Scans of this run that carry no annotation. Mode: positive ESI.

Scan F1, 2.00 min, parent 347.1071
64.929(21), 91.055(21), 91.117(21), 107.050(19), 139.084(313), 196.094(76), 217.044(41), 219.184(94), 228.885(24), 258.059(40), 267.132(21), 301.065(41), 319.074(498), 329.097(70), 347.107(1000)

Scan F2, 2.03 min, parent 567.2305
72.919(46), 121.991(48), 217.924(258), 284.076(63), 303.341(52), 345.093(1000), 470.661(53), 539.236(261)

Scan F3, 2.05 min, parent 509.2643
84.960(962), 102.971(116), 147.846(54), 173.079(55), 217.172(176), 217.197(241), 269.118(151), 275.008(56), 287.128(599), 297.115(109), 303.324(121), 305.138(412), 315.123(1000), 333.132(597)

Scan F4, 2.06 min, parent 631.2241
98.002(42), 113.024(33), 152.165(38), 160.886(51), 210.982(169), 277.835(38), 285.035(81), 293.097(46), 299.014(169), 300.021(116), 303.045(101), 303.332(88), 368.789(44), 373.066(74), 391.033(24), 391.076(1000), 409.087(836), 521.767(38), 522.218(40), 603.228(133)

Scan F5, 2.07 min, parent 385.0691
51.931(91), 219.173(183), 219.197(221), 221.047(536), 255.113(207), 279.007(153), 297.020(110), 335.111(111), 357.071(465), 357.125(106), 385.070(1000)

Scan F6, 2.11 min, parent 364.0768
81.970(58), 147.881(64), 168.038(67), 228.013(235), 235.019(954), 262.718(74), 303.319(219), 341.100(311), 346.063(147), 359.109(229), 364.077(1000)

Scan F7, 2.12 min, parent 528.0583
74.902(46), 219.170(121), 219.193(76), 342.990(970), 361.000(1000), 366.006(380), 396.999(97), 421.001(66)

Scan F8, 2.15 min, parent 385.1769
60.977(37), 73.074(40), 219.182(168), 220.829(43), 251.931(55), 255.114(142), 256.825(44), 260.153(46), 298.697(43), 303.331(51), 357.130(48), 385.176(1000)

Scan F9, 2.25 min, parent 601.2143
62.052(36), 79.894(36), 193.025(38), 217.064(132), 217.092(186), 284.077(74), 303.327(90), 345.093(1000), 355.078(45), 573.219(135), 598.560(41)

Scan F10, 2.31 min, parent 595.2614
55.964(45), 219.173(140), 298.091(88), 359.108(1000), 523.665(63), 567.263(265)

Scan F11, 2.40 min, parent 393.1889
55.938(48), 68.944(58), 136.062(97), 162.037(132), 178.032(334), 179.040(453), 186.037(80), 203.062(65), 204.048(79), 219.183(106), 302.993(93), 303.029(66), 314.993(301), 333.003(88), 393.189(1000)

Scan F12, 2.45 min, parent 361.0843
91.055(34), 120.081(33), 125.109(23), 219.182(92), 222.101(41), 229.134(48), 270.121(44), 272.074(107), 313.155(94), 315.079(71), 333.090(1000), 356.105(28)

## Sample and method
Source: Staphylococcus
MS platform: Q Exactive HF
Preparation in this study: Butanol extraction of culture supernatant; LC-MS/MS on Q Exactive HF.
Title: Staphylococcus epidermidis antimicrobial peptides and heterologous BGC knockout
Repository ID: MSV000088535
